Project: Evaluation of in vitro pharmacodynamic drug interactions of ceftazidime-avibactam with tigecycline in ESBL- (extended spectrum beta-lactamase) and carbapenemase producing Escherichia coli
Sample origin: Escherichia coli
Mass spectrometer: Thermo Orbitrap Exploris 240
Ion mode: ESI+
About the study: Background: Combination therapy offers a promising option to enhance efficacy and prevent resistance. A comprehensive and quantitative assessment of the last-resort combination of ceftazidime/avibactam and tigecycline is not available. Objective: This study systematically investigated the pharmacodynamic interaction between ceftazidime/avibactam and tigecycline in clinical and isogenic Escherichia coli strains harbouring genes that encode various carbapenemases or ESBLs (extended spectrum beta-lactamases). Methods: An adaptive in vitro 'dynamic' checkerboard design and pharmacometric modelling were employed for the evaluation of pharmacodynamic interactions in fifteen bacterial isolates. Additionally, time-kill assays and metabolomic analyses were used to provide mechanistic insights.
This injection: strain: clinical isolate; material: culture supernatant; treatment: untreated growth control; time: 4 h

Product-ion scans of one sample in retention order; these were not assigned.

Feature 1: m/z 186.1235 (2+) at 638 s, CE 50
++++, 70-100%:
70.0650
++, 10-30%:
72.0807	175.1189	274.1873
+, 0-10%:
55.0542	60.0555	116.0706	142.0974	158.0926	228.4258

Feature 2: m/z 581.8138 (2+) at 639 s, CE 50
++++, 70-100%:
228.4159
+++, 30-70%:
143.0811	183.1491	612.3107
++, 10-30%:
142.4098	155.0820	167.9998	171.0760	235.0371	725.3923	978.4249

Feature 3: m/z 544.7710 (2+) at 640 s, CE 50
++++, 70-100%:
228.4175
++, 10-30%:
120.0807
+, 0-10%:
137.3201	171.0769

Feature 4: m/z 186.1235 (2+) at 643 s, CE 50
++++, 70-100%:
70.0650
++, 10-30%:
72.0807	175.1190	274.1872
+, 0-10%:
55.0541	60.0555	71.0684	116.0705	142.0974	158.0925	228.4018	228.4344

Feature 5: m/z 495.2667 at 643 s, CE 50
++++, 70-100%:
70.0649	136.0874	164.0819	175.1195
+++, 30-70%:
86.0966	119.0605	147.0555	167.1840	217.2473	412.8084

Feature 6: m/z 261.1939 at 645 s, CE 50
++++, 70-100%:
84.0806
+++, 30-70%:
85.0839
+, 0-10%:
56.0494	86.0962	129.1022	130.0868	130.1058	147.1125	148.1163	244.1733

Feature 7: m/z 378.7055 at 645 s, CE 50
++++, 70-100%:
70.0651
+++, 30-70%:
84.0807	110.0712
++, 10-30%:
129.1022

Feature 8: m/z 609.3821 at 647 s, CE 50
++++, 70-100%:
70.0651
+++, 30-70%:
80.0625	288.2057	317.1451
++, 10-30%:
84.0809

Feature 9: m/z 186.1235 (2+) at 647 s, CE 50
++++, 70-100%:
70.0650
++, 10-30%:
72.0806	175.1188	274.1872
+, 0-10%:
55.0541	60.0555	116.0704	142.0971	158.0924	228.4297

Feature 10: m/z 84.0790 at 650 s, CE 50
++++, 70-100%:
84.0806
+++, 30-70%:
56.0494
+, 0-10%:
41.0385	42.0338

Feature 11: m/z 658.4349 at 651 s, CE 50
++++, 70-100%:
70.0648
+++, 30-70%:
371.2405
++, 10-30%:
339.2633	647.5409

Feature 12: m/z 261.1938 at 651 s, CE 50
++++, 70-100%:
84.0806
+++, 30-70%:
85.0839
+, 0-10%:
56.0494	86.0964	129.1022	130.1059	147.1124	148.1161	244.1739

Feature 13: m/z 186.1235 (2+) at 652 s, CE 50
++++, 70-100%:
70.0650
++, 10-30%:
72.0807	175.1189	274.1870
+, 0-10%:
60.0555	116.0705	142.0970	158.0924

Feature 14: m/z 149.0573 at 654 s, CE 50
++++, 70-100%:
85.0475
++, 10-30%:
84.0443	103.0584	131.0533
+, 0-10%:
56.0493	57.0527	102.0549

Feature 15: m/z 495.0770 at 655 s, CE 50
++++, 70-100%:
84.0444	240.0196
+++, 30-70%:
70.0651	102.0552	148.0602	258.0303
++, 10-30%:
130.0499

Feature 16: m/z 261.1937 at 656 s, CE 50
++++, 70-100%:
84.0806
+++, 30-70%:
85.0839
+, 0-10%:
56.0493	86.0963	129.1020	130.0869	130.1057	147.1129	148.1168	244.1733

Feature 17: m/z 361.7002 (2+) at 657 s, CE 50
++++, 70-100%:
84.0806	228.4110
+++, 30-70%:
86.0963	129.1024	130.0859	141.1025	187.1437	625.3387
++, 10-30%:
92.9912	101.0705	117.8055	147.1136	183.0367	191.6186	249.8400	284.4611	613.7548

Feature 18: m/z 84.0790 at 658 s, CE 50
++++, 70-100%:
56.0494
+++, 30-70%:
41.0385
+, 0-10%:
84.0806

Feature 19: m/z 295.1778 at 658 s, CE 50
++++, 70-100%:
84.0806
+++, 30-70%:
85.0839
+, 0-10%:
56.0494	101.1071	120.0805	121.0841	129.1020	130.1058	147.1128	278.1575

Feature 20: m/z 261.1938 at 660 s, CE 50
++++, 70-100%:
84.0806
+++, 30-70%:
85.0839
+, 0-10%:
56.0494	86.0962	101.1071	129.1021	130.1057	131.0896	147.1128	148.1169	244.1735

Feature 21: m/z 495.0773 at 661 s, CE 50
++++, 70-100%:
70.0650
+++, 30-70%:
84.0447	86.0872	164.0816	258.0311

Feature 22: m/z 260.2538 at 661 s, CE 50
++++, 70-100%:
84.0806
+, 0-10%:
56.0494	86.0964	129.1021	130.0860	147.1127	243.1704

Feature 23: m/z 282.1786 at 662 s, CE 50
++++, 70-100%:
151.0842	169.0948	282.1802
+++, 30-70%:
154.0846

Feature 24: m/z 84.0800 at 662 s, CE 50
++++, 70-100%:
56.0494
+++, 30-70%:
84.0806
++, 10-30%:
41.0385
+, 0-10%:
42.0336

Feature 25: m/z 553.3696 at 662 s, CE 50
++++, 70-100%:
228.4049
+++, 30-70%:
70.0651	228.4372
++, 10-30%:
85.1061	98.6151	116.7801	126.5359

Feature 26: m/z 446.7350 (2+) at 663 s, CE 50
++++, 70-100%:
244.1654
+++, 30-70%:
127.0867	129.1022	130.0864	141.1023	143.0819	147.1132	155.0815	171.0771	228.4236	554.3033	625.3406
++, 10-30%:
115.0862	130.0681	158.0916	169.0965	226.1198	226.1562	255.1467	256.5805	497.2900	779.4119

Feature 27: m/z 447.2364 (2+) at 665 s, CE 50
++++, 70-100%:
127.0864	143.0815	228.4332	554.3059
+++, 30-70%:
141.1018	155.0815	171.0764	228.4010	245.1688	555.3080	625.3433	780.4093
++, 10-30%:
96.0803	104.0529	116.0709	128.6255	129.1022	130.0855	147.1130	158.0929	169.0972	212.1383	226.1180	244.1668	244.3514	255.1453	298.1497	312.1678	497.2832	626.3401	640.9577	722.3993	779.4254

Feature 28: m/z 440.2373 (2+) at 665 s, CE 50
++++, 70-100%:
228.4174
+++, 30-70%:
127.0868	155.0821
++, 10-30%:
110.0715	143.0814	156.0767	171.0779	612.3136	725.3958
+, 0-10%:
110.3019	210.5726	240.1697	398.5468	442.2419	572.5699

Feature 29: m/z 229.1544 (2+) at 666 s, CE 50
++++, 70-100%:
70.0650
+, 0-10%:
229.1543

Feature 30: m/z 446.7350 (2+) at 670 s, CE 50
++++, 70-100%:
244.1654
+++, 30-70%:
127.0867	129.1019	141.1023	143.0812	147.1129	171.0762	554.3060	625.3458	779.4105
++, 10-30%:
104.0529	115.0870	130.0864	155.0823	169.0974	175.0903	175.1193	226.1198	226.1557	228.4085	255.1468	361.7016	497.2855	722.3953
+, 0-10%:
113.0706	130.0688	208.1087	212.1392	215.1165	228.4342	312.1662	315.2018	537.2811	555.3008	626.3473	780.4073

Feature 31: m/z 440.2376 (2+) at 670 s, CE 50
++++, 70-100%:
228.4173
+++, 30-70%:
110.0713	127.0865	156.0771
++, 10-30%:
155.0809	725.3969
+, 0-10%:
96.5828	136.0768	171.0756	228.4427	286.8306	331.4181	341.2177

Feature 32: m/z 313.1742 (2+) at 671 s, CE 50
++++, 70-100%:
70.0650
++, 10-30%:
86.0965	127.0871	228.4157	400.2321
+, 0-10%:
88.0221	94.2238	185.5519	496.7967

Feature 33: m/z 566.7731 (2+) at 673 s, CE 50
++++, 70-100%:
228.4200
++, 10-30%:
143.0815	148.6061	228.3661	228.4736	527.9428	890.2893

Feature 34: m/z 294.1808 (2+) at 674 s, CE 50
++++, 70-100%:
84.0806
++, 10-30%:
120.0804
+, 0-10%:
62.9909	63.2363	67.2351	74.2898	79.8304	84.0447	129.1024	130.0866	133.2357	147.1130	228.4051	228.4302	277.1576	445.8899	585.4069

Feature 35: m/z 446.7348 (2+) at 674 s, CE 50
++++, 70-100%:
127.0870	554.3018	625.3414
+++, 30-70%:
129.1024	141.1025	143.0812	147.1127	155.0820	169.0966	171.0758	228.4008	228.4273	244.1649	255.1461	312.1645	497.2844	722.3882	779.4152
++, 10-30%:
102.2620	115.0859	130.0864	140.0810	158.0922	197.1410	212.1392	226.1182

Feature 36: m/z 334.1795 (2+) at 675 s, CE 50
++++, 70-100%:
86.0599	228.4035
+++, 30-70%:
228.4362
++, 10-30%:
86.0660	91.0539	127.0866	143.0817	155.0794	255.1447	400.2303	554.3058
+, 0-10%:
71.1358

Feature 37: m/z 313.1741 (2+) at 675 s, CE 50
++++, 70-100%:
70.0650
++, 10-30%:
127.0866	228.4237	400.2298
+, 0-10%:
66.0099	71.0686	86.0966	88.0216	101.0710	112.0863	121.4417	129.0661	141.1029	155.0804	169.0968	175.1182	249.1455	255.1454	272.1749	329.1942	497.2901

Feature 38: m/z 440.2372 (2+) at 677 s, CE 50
++++, 70-100%:
127.0863	228.4105
+++, 30-70%:
171.0772	725.3893
++, 10-30%:
143.0817	496.6472

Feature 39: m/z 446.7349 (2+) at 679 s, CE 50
++++, 70-100%:
228.4263
+++, 30-70%:
127.0864	129.1022	141.1023	143.0821	155.0815	171.0761	554.3074	625.3411
++, 10-30%:
94.1299	115.0867	119.0973	127.3794	133.4165	138.3863	169.0980	226.1187	253.5986	255.1446	329.1925	348.6134	497.2855	555.8432	779.4143

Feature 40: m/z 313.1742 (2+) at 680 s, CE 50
++++, 70-100%:
70.0650
++, 10-30%:
228.4174	400.2276
+, 0-10%:
84.0809	127.0867	140.0817	141.1022	155.0826	158.0926	175.1178	255.1455	329.1923	352.6980	366.0229
